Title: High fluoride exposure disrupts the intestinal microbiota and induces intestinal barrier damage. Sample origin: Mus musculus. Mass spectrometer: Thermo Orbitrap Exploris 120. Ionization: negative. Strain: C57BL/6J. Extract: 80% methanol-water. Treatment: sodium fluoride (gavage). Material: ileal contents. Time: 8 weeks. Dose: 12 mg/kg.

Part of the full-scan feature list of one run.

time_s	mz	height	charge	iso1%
308	459.2713	8.6e5	1	33
308	541.2832	5.2e5	-	-
309	509.2211	7.7e5	1	40
309	645.4933	6.6e5	1	40
309	116.9320	5.3e5	-	-
309	416.3009	9.3e5	1	21
309	813.5894	5.7e5	1	54
309	829.5815	5.3e5	1	56
309	421.2949	2.6e6	1	26
309	723.3193	1.6e6	-	-
309	457.2716	6.8e5	1	30
310	871.5913	8.3e5	1	69
310	855.5969	8.1e5	1	65
310	146.9225	4.1e5	-	-
310	509.3110	1.2e6	1	31
310	524.2317	1.0e6	-	-
310	499.2810	9.7e5	1	29
310	462.3211	5.2e5	-	-
310	337.2378	4.0e5	-	-
310	590.2865	9.8e5	-	-
310	501.3203	4.1e5	1	48
310	501.2862	3.8e5	-	-
311	573.2518	6.8e5	1	44
311	445.2950	1.1e6	1	26
311	227.1073	7.6e5	-	-
311	589.2831	2.5e6	-	-
311	460.3058	4.9e5	1	30
311	431.1843	3.8e5	-	-
312	495.3320	1.2e6	1	35
312	512.2984	2.1e6	-	-
312	479.3372	1.1e6	1	31
312	116.9315	5.2e5	-	-
312	352.1577	4.5e5	-	-
313	599.2307	7.1e5	1	39
313	387.2531	1.5e6	1	27
313	585.2142	4.9e5	1	42
313	117.9284	3.1e6	-	-
313	433.2587	1.7e6	1	30
313	505.3166	5.5e5	1	38
313	486.3440	4.5e5	-	-
313	449.2536	5.0e5	1	37
313	328.1581	3.7e5	-	-
314	283.1909	1.3e6	1	16
314	377.2688	1.2e6	-	-
314	442.3174	1.1e6	1	24
314	360.2567	4.2e5	-	-
314	374.2901	4.1e5	-	-
314	495.2965	3.9e5	1	30
315	239.1284	1.3e6	1	15
315	732.0970	6.6e5	-	-
315	412.2519	5.6e5	-	-
315	469.2959	5.2e5	1	37
315	586.3160	4.0e5	1	34
315	115.9205	3.3e6	-	-
315	540.3363	1.0e6	1	28
315	487.3061	1.3e6	1	36
315	441.3001	9.4e5	1	19
315	449.3265	8.3e5	1	35
315	482.3010	4.0e5	-	-
316	538.1865	6.7e5	-	-
316	418.3173	9.1e5	1	22
316	400.1469	5.6e5	-	-
316	192.9284	7.0e5	-	-
317	194.0819	2.4e6	1	11
317	381.1729	1.5e6	1	27
317	458.2862	1.1e6	1	35
317	442.2259	5.4e5	-	-
317	311.1858	3.8e5	-	-
317	529.3160	1.8e6	1	34
317	583.2359	5.0e5	1	47
317	218.8522	4.6e5	-	-
318	417.2637	4.2e5	1	38
318	359.2218	2.0e6	1	28
318	492.3331	3.8e5	1	42
319	468.3324	2.7e6	1	27
319	279.2324	4.8e5	1	19
319	410.1757	6.4e5	1	26
319	401.2649	8.9e5	1	25
319	460.3061	6.8e5	1	36
320	300.1235	1.3e6	1	16
320	266.1029	4.6e5	-	-
320	117.9284	3.2e6	-	-
320	361.2375	6.5e5	1	29
320	537.1991	4.7e5	-	-
320	425.2454	2.1e6	1	29
320	489.1941	1.1e6	1	40
320	779.5454	9.3e5	1	69
320	457.2565	8.1e5	1	25
320	550.1105	4.1e5	-	-
320	552.1070	4.0e5	1	27
321	828.5377	8.6e5	1	49
321	507.2049	6.0e5	1	42
321	239.1648	5.5e5	-	-
321	439.1789	4.0e5	-	-
321	527.3000	8.9e5	1	32
321	428.2756	3.8e5	-	-
321	538.1864	2.3e6	1	42
321	469.2955	1.3e6	1	33
321	517.3173	7.1e5	1	37
321	457.3312	6.0e5	1	34
321	861.5885	5.0e5	1	56
322	445.2948	1.6e6	1	29
322	491.3007	1.1e6	1	24
322	685.3638	4.3e5	1	37
322	770.3428	3.8e5	1	62
322	538.3181	1.5e6	1	27
322	571.2361	7.7e5	1	43
322	522.3256	3.8e5	-	-
322	412.2805	1.2e6	1	28
322	455.2463	7.8e5	-	-
322	433.2586	6.5e5	1	31
322	387.2530	1.2e6	-	-
322	279.1596	1.2e6	1	17
322	479.3374	4.4e5	1	30
323	498.1904	2.0e6	1	31
323	323.2221	7.7e5	1	23
323	279.2323	5.5e5	1	25
323	434.2406	5.0e5	-	-
323	497.2929	6.5e5	-	-
323	578.3260	2.8e6	1	38
323	415.2628	5.2e5	1	24
323	501.3211	3.7e5	1	39
324	359.2218	1.9e6	1	26
324	449.3266	5.5e5	1	23
324	659.4199	4.3e5	-	-
324	400.2154	1.5e6	1	24
324	492.2783	4.5e5	-	-
325	444.3322	2.0e6	1	27
325	309.2065	7.4e5	1	23
325	339.1655	6.3e5	1	20
325	517.2991	3.8e5	1	34
325	564.3301	6.2e5	1	30
325	491.3376	8.2e5	1	35
325	442.2912	7.5e5	1	25
325	569.2206	3.9e5	1	58
325	469.2952	3.2e6	1	31
325	285.2065	1.9e6	1	17
325	325.1836	8.9e5	-	-
325	660.3635	8.1e5	1	43
325	543.2991	5.7e5	1	44
326	524.2767	1.1e6	1	30
326	547.2359	8.1e5	1	40
326	483.2883	5.3e5	1	27
326	479.3002	4.3e5	-	-
326	598.2444	3.9e5	1	41
326	391.2847	1.0e6	1	31
326	459.2719	6.8e5	-	-
326	839.6026	4.0e5	1	56
327	783.5761	2.2e6	1	51
327	491.2099	6.7e5	1	41
327	539.2153	4.6e5	1	36
327	781.5608	1.2e6	1	45
327	425.2453	6.9e5	1	24
327	389.2687	2.6e6	1	27
327	422.2570	1.2e6	1	24
327	493.3515	8.0e5	-	-
327	335.2221	7.7e5	-	-
327	779.5456	4.0e5	-	-
327	554.3443	3.9e5	-	-
328	612.3297	1.0e6	1	43
328	487.3058	4.6e5	1	40
328	466.3068	1.7e6	-	-
328	441.3002	6.4e5	1	23
328	476.2779	4.7e5	1	34
328	470.3479	1.8e6	1	28
328	494.3602	9.6e5	-	-
328	500.2776	5.1e5	1	40
328	281.2480	4.1e5	-	-
329	485.3263	1.7e6	1	34
329	588.3298	1.0e6	1	29
329	371.2541	2.4e6	1	26
329	564.3300	1.0e6	1	25
330	637.3793	4.3e5	1	40
330	541.2102	4.1e5	-	-
330	482.2515	2.1e6	1	23
330	471.1794	7.0e5	1	32
330	763.5457	4.6e5	-	-
330	516.1492	4.2e5	-	-
330	477.2452	4.0e5	1	28
330	540.2184	3.9e5	-	-
330	412.2807	3.7e5	-	-
331	459.2717	1.9e6	-	-
331	471.3107	1.8e6	1	34
331	214.8589	8.1e5	-	-
331	531.2027	7.9e5	-	-
331	194.9054	6.2e5	-	-
331	265.1474	4.8e5	-	-
331	512.1818	4.6e5	-	-
331	537.2151	4.6e5	-	-
331	764.5497	3.9e5	-	-
331	241.7928	3.7e5	-	-
331	819.5531	2.6e6	1	50
331	87.0648	2.5e6	-	-
331	805.5580	2.3e6	1	50
331	591.1348	2.2e6	1	48
331	87.1763	1.2e6	-	-
331	863.6026	1.1e6	1	42
331	277.7695	1.1e6	1	17
331	554.1234	1.0e6	1	32
331	799.5713	1.0e6	1	52
331	438.1982	5.7e5	1	26
331	883.5002	4.8e5	1	55
331	867.5056	4.4e5	-	-
331	87.0630	4.2e5	-	-
331	101.9335	3.3e6	-	-
331	489.1938	1.2e6	1	42
331	603.3420	1.1e6	1	44
331	489.2152	7.9e5	1	40
331	907.5940	6.6e5	1	42
331	507.2044	6.3e5	1	44
331	520.3023	6.3e5	1	41
331	361.2377	5.6e5	-	-
331	460.2152	4.8e5	-	-
331	797.5535	4.6e5	1	47
331	795.6489	1.3e6	1	55
331	857.5956	7.0e5	1	55
331	460.2750	6.8e5	-	-
331	532.2079	4.8e5	-	-
331	738.5165	3.9e5	-	-
331	839.6015	3.7e5	1	48
332	425.2454	1.3e6	1	25
332	510.1842	1.1e6	1	47
332	539.2150	1.0e6	-	-
332	279.7666	9.3e5	-	-
332	449.2422	4.8e5	-	-
332	205.8393	4.5e5	-	-
332	547.2360	4.0e5	-	-
332	552.1267	1.1e6	1	29
333	201.8016	1.1e6	-	-
333	234.8194	7.2e5	-	-
333	422.2668	1.5e6	1	24
333	295.1396	1.3e6	1	15
333	451.2544	7.2e5	-	-
333	199.8506	5.7e5	-	-
333	337.2379	5.6e5	1	27
333	561.2111	4.6e5	1	37
333	847.6077	8.3e5	1	59
334	552.2037	6.4e5	-	-
334	509.2904	3.9e5	1	24
334	295.2272	1.4e6	1	24
334	555.2410	1.2e6	1	43
334	416.3368	6.3e5	1	20
334	616.1578	5.7e5	1	31
334	523.3036	5.2e5	-	-
334	574.2149	5.1e5	1	41
334	383.3522	4.6e5	-	-
334	606.5094	5.4e5	-	-
334	406.3084	4.9e5	-	-
334	117.9284	3.1e6	-	-
334	91.0035	2.7e6	-	-
335	612.2601	2.7e6	1	39
335	530.3015	1.3e6	1	34
335	527.3010	8.0e5	1	29
335	341.2112	6.6e5	1	33
335	385.2698	6.2e5	1	27
335	489.3213	4.0e5	-	-
335	950.6471	4.0e5	1	58
335	538.3527	2.1e6	1	38
335	640.2549	7.3e5	1	37
335	608.3167	4.0e5	1	38
335	479.3379	4.2e5	1	24
336	495.3320	3.0e6	1	29
336	241.1804	4.1e5	-	-
336	449.3264	2.7e6	1	31
336	576.3315	8.8e5	1	30
336	193.8152	5.2e5	-	-
336	508.3550	4.7e5	-	-
337	271.2273	1.4e6	1	19
337	619.4204	6.3e5	1	43
337	323.2222	5.9e5	1	21
337	467.2799	8.6e5	1	37
337	371.1520	4.2e5	1	32
337	451.2863	4.1e5	-	-
337	341.2437	1.0e6	1	22
337	116.9319	4.3e5	-	-
338	613.3795	5.5e5	1	33
338	354.1733	5.3e5	-	-
338	256.8457	3.7e5	-	-
338	510.3251	1.2e6	1	30
338	200.8585	7.9e5	-	-
338	472.3636	3.7e5	-	-
338	343.2268	2.0e6	1	27
338	523.3111	5.6e5	-	-
338	314.2328	3.7e5	-	-
338	493.3161	1.4e6	1	31
338	547.2361	3.8e5	1	41
339	447.3106	1.7e6	1	32
339	598.2083	5.0e5	1	30
339	652.1275	4.5e5	1	45
339	905.5621	1.1e6	1	45
339	520.2649	9.8e5	1	22
339	91.0035	2.7e6	-	-
339	389.2687	8.3e5	1	31
339	588.1718	5.1e5	1	32
340	947.6085	3.0e6	1	47
340	546.3204	1.9e6	1	29
340	699.3794	8.7e5	1	35
340	688.2601	7.3e5	1	32
340	341.3051	5.5e5	-	-
340	886.6154	4.5e5	1	52
340	480.3078	2.1e6	1	23
340	608.3168	1.5e6	1	37
340	623.3414	1.1e6	1	41
340	686.2595	5.1e5	1	35
341	557.3191	5.8e5	1	32
341	135.0838	3.9e5	-	-
341	610.2648	5.7e5	1	27
341	613.3798	4.3e5	1	47
341	469.2948	2.5e6	1	33
341	173.9258	1.3e6	-	-
341	129.9360	7.2e5	-	-
341	464.2767	3.9e5	-	-
342	790.5590	9.4e5	1	42
342	465.3215	8.9e5	1	29
342	267.1959	4.9e5	-	-
342	295.2271	2.8e6	1	21
342	239.0668	6.7e5	-	-
342	983.5777	5.4e5	1	47
342	436.3170	1.7e6	1	26
342	588.1713	8.9e5	1	42
342	427.2843	6.8e5	1	29
343	460.3170	8.1e5	1	30
343	388.2515	6.4e5	1	26
343	391.2372	4.4e5	1	25
343	355.2592	2.5e6	1	20
343	455.1843	5.6e5	1	33
343	712.1850	4.0e5	1	48
343	471.3108	7.9e5	1	31
343	419.2558	4.7e5	-	-
344	924.6279	5.6e5	-	-
344	163.8969	4.3e5	-	-
344	319.2271	2.9e6	1	21
344	98.9389	1.5e6	-	-
344	465.2728	1.4e6	1	21
344	483.3110	1.4e6	1	30
344	575.2269	1.1e6	1	35
344	523.3111	6.6e5	-	-
344	497.2875	5.3e5	1	37
344	221.1543	4.1e5	-	-
345	91.0035	2.3e6	-	-
345	565.1986	4.1e5	-	-
345	519.3101	1.1e6	1	32
345	455.2907	6.2e5	1	22
346	199.8506	5.2e5	-	-
346	475.3057	8.0e5	1	29
346	501.3213	1.6e6	1	33
346	98.9389	1.4e6	-	-
346	314.1391	5.4e5	-	-
346	327.1960	3.7e5	-	-
346	455.3156	2.3e6	1	32
346	407.2925	1.4e6	1	24
346	447.3107	1.2e6	1	34
346	190.9280	9.1e5	-	-
346	675.5193	7.8e5	1	51
346	373.2375	5.2e5	1	32
346	407.1886	3.8e5	-	-
347	444.3109	8.7e5	1	29
347	355.2267	8.0e5	1	31
347	498.3538	1.1e6	1	28
347	431.2897	8.8e5	1	29
347	441.2750	5.6e5	1	30
347	279.7665	4.6e5	-	-
347	418.2623	9.7e5	-	-
347	214.8589	3.7e5	-	-
348	440.2464	5.3e5	1	19
348	277.7695	5.0e5	-	-
348	449.2901	3.8e5	-	-
348	416.1417	1.9e6	1	30
348	233.1542	1.6e6	1	20
348	458.0841	1.4e6	1	22
348	333.2194	1.4e6	1	26
348	380.1651	1.3e6	1	25
348	365.2299	1.2e6	1	24
348	243.1960	8.2e5	1	23
348	445.1732	7.9e5	1	23
348	422.1075	7.7e5	1	24
348	792.5743	6.7e5	1	37
348	595.4933	6.0e5	-	-
348	207.8364	4.5e5	-	-
348	462.0776	4.2e5	-	-
348	153.8682	2.3e6	-	-
348	155.8653	1.4e6	-	-
348	497.0926	5.3e5	1	38
348	451.3049	4.4e5	1	31
348	393.2748	2.1e6	1	26
348	536.2075	1.5e6	1	35
348	639.3949	1.5e6	1	36
348	493.2001	4.3e5	1	28
349	98.9389	1.7e6	-	-
349	438.2991	1.4e6	1	29
349	457.3318	8.1e5	1	32
349	417.2748	1.2e6	1	27
349	469.2955	3.8e5	1	31
349	683.3850	2.2e6	1	38
349	755.3146	4.4e5	1	42
349	478.2929	2.6e6	1	27
350	313.2378	3.8e5	1	25
350	100.9365	6.0e5	-	-
350	596.2648	5.9e5	1	39
350	489.2995	2.1e6	1	29
